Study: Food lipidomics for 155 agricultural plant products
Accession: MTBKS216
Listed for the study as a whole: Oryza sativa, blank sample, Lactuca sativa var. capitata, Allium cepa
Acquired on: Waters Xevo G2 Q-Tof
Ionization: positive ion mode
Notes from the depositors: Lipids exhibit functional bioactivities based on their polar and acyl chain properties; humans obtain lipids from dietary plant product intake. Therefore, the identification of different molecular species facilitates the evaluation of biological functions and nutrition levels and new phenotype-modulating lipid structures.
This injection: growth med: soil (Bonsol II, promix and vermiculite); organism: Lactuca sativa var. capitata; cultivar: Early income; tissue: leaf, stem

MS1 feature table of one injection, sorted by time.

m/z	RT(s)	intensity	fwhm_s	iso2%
241.203	665	4.2e2	1	-
717.435	665	4.2e2	1	-
169.128	666	3.7e2	2	-
536.426	666	3.4e2	3	-
169.134	666	5.6e2	9	-
391.289	666	9.2e2	2	-
149.024	666	7.2e2	3	-
690.518	667	1.0e3	2	-
118.086	667	3.2e2	6	-
241.207	667	3.4e2	4	-
695.442	667	3.4e2	3	-
190.958	668	8.0e2	4	-
149.933	668	9.9e2	6	-
170.128	668	9.3e2	3	-
715.488	668	6.0e2	2	-
149.019	668	7.4e2	2	-
139.126	668	4.2e2	2	-
392.284	668	4.7e2	1	-
758.581	668	3.0e2	4	-
688.501	669	4.3e2	2	-
139.123	669	3.5e2	4	-
715.501	669	4.1e2	6	-
190.962	669	5.7e2	2	-
241.200	669	3.3e2	4	-
129.106	669	3.0e2	4	-
149.025	669	8.3e2	1	-
695.466	669	6.0e2	3	-
712.500	669	4.3e2	3	-
871.580	670	8.0e2	2	-
536.440	670	5.8e2	3	-
712.476	670	7.8e2	2	-
941.913	670	7.7e2	5	-
128.111	670	3.7e2	2	-
697.469	670	3.8e2	2	-
713.510	671	6.6e2	2	-
149.027	671	5.0e2	2	-
894.536	671	4.4e2	3	-
151.128	672	3.6e2	3	-
183.152	672	3.6e2	4	-
690.502	672	1.1e3	15	-
714.500	672	1.1e3	4	29
871.562	672	8.6e2	6	-
941.882	672	4.3e2	2	-
673.467	672	3.6e2	1	-
183.148	672	3.0e2	4	-
691.494	672	5.2e2	2	-
688.479	672	3.2e2	2	-
241.206	672	3.1e2	3	-
940.898	673	1.1e3	3	-
190.957	673	1.0e3	2	-
149.934	673	9.3e2	3	-
892.541	673	3.5e2	3	-
717.439	673	3.2e2	3	-
894.517	673	3.1e2	2	-
756.530	673	5.0e2	1	-
872.596	673	4.6e2	2	-
151.124	673	5.0e2	2	-
695.470	674	5.4e2	1	-
712.485	674	9.4e2	6	-
689.481	674	5.5e2	2	-
941.911	674	4.5e2	2	-
1244.070	674	3.4e2	2	-
125.103	674	3.9e2	2	-
537.435	674	3.7e2	2	-
129.104	675	4.5e2	1	-
391.279	675	1.6e3	2	-
183.151	675	4.3e2	2	-
169.130	675	5.5e2	2	-
716.516	675	3.3e2	2	-
782.556	676	5.0e2	1	-
139.120	676	4.8e2	2	-
207.161	676	3.8e2	6	-
717.443	677	4.1e2	2	-
149.932	677	1.1e3	18	-
111.091	677	4.0e2	2	-
696.460	677	3.3e2	2	-
575.503	677	3.2e2	4	-
871.576	677	6.8e2	5	-
894.545	677	3.6e2	3	-
391.282	678	1.4e3	3	-
536.425	678	5.7e2	4	-
1245.060	678	3.5e2	2	-
139.122	678	5.5e2	2	-
697.481	678	3.4e2	8	-
536.438	678	4.0e2	2	-
170.130	679	1.2e3	12	-
1261.149	679	3.1e2	5	-
338.339	679	4.0e2	3	-
690.510	679	1.1e3	4	-
536.446	679	4.8e2	2	-
217.108	679	3.3e2	2	-
695.461	680	7.0e2	1	-
125.107	680	4.2e2	2	-
587.482	680	3.7e2	2	-
198.160	680	3.1e2	2	-
188.960	681	1.1e3	10	-
713.492	681	3.4e2	2	-
1244.039	681	4.7e2	1	-
279.161	681	4.2e2	2	-
892.533	681	1.6e3	1	-
536.434	681	1.3e3	2	-
149.024	681	9.1e2	3	-
716.504	681	5.5e2	3	-
688.483	681	4.3e2	7	-
691.498	681	4.1e2	3	-
535.429	681	4.0e2	2	-
760.576	681	3.1e2	3	-
780.558	682	9.6e2	2	-
908.518	682	7.2e2	2	-
758.557	682	9.5e2	2	-
782.565	682	9.1e2	2	-
568.416	682	6.2e2	1	-
167.037	683	3.3e2	4	-
714.515	683	7.3e2	2	-
712.482	683	5.9e2	5	-
129.103	683	6.4e2	1	-
894.545	683	4.9e2	2	-
392.288	683	4.0e2	2	-
715.503	684	5.8e2	2	-
575.502	684	3.8e2	2	-
151.127	684	3.2e2	2	-
872.584	684	7.1e2	3	-
169.136	684	4.4e2	2	-
716.522	684	4.2e2	5	-
536.432	684	5.5e2	3	-
392.282	684	3.8e2	2	-
391.288	685	1.3e3	4	-
695.460	685	4.2e2	2	-
673.469	685	3.8e2	2	-
893.560	685	3.2e2	2	-
1196.116	685	3.1e2	3	-
190.958	685	8.9e2	10	-
188.956	685	8.5e2	3	-
427.377	685	3.5e2	4	-
690.508	685	1.1e3	3	-
792.568	685	6.4e2	1	-
894.527	685	4.6e2	2	-
183.149	685	4.2e2	5	-
1195.105	686	4.0e2	1	-
1195.155	686	4.0e2	3	-
712.508	686	8.6e2	2	-
920.878	686	4.0e2	2	-
907.521	687	4.0e2	3	-
758.582	687	4.8e2	2	-
392.288	687	4.6e2	5	-
717.449	687	3.4e2	2	-
171.146	687	3.0e2	2	-
691.500	687	4.4e2	2	-
1285.973	687	4.3e2	3	-
125.108	687	4.2e2	1	-
695.461	688	4.3e2	2	-
149.027	688	4.7e2	2	-
171.149	688	3.4e2	7	-
147.932	688	1.1e3	16	-
871.590	688	3.6e2	4	-
1284.026	688	3.4e2	2	-
151.127	688	3.0e2	2	-
712.487	689	8.4e2	6	-
688.466	689	4.6e2	2	-
536.432	689	5.2e2	3	-
671.466	689	3.8e2	2	-
199.169	689	4.1e2	2	-
782.559	689	3.4e2	3	-
169.134	690	7.6e2	2	-
715.487	690	4.4e2	3	-
167.035	690	4.3e2	3	-
241.202	690	4.0e2	3	-
1196.096	690	5.5e2	1	-
409.392	690	4.1e2	3	-
719.468	690	3.8e2	3	-
758.561	690	7.4e2	2	-
338.347	690	3.0e2	3	-
170.128	691	1.0e3	11	-
695.459	691	5.0e2	3	-
715.511	691	6.0e2	2	-
690.497	691	7.8e2	4	-
1195.130	691	4.2e2	2	-
409.377	691	4.1e2	2	-
338.341	691	4.0e2	3	-
149.022	692	9.8e2	2	-
149.028	692	4.1e2	3	-
716.521	692	4.1e2	5	-
688.481	692	3.7e2	2	-
893.535	692	4.9e2	1	-
151.124	692	3.1e2	3	-
872.577	692	5.3e2	6	-
688.497	693	3.4e2	2	-
695.474	694	5.0e2	2	-
338.333	694	4.1e2	3	-
576.502	694	3.8e2	1	-
719.458	694	3.1e2	7	-
714.504	694	1.0e3	14	-
871.582	694	6.4e2	1	-
190.961	694	5.6e2	3	-
894.528	694	5.2e2	1	-
536.437	695	5.3e2	5	-
279.157	695	3.6e2	2	-
155.116	695	3.4e2	1	-
758.570	695	4.0e2	2	-
129.102	695	4.7e2	1	-
